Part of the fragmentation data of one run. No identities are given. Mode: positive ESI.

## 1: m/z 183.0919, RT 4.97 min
over 20%: m/z 183.091
5 to 20%: m/z 115.054

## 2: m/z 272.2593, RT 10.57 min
over 20%: m/z 272.259
5 to 20%: m/z 104.071

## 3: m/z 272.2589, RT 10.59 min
over 20%: m/z 272.259
5 to 20%: m/z 104.071

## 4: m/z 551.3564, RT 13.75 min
over 20%: m/z 551.355
5 to 20%: m/z 116.070
up to 5%: m/z 86.096

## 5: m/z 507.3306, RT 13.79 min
over 20%: m/z 507.330
5 to 20%: m/z 144.044, 104.107

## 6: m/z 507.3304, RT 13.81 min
over 20%: m/z 507.329
5 to 20%: m/z 144.044
up to 5%: m/z 104.106

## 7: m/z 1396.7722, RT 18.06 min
over 20%: m/z 1397.266, 1396.765, 1396.262

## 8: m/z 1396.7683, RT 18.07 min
over 20%: m/z 1397.266, 1396.764, 1396.263

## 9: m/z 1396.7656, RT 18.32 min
over 20%: m/z 1397.264, 1396.765, 1396.261

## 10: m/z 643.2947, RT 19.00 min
over 20%: m/z 643.292
5 to 20%: m/z 115.086
up to 5%: m/z 116.071, 70.065

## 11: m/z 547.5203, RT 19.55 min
over 20%: m/z 547.518, 210.186
5 to 20%: m/z 227.212, 211.188
up to 5%: m/z 109.101

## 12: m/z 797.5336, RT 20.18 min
over 20%: m/z 797.531, 795.517
5 to 20%: m/z 197.081, 115.087

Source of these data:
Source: Vibrio coralliilyticus
Instrument: impact II
Study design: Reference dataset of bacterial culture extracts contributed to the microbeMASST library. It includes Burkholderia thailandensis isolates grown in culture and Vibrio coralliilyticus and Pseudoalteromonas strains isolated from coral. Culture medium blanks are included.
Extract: dried (lyophilized) material
Material: bacterial culture from coral isolate
MassIVE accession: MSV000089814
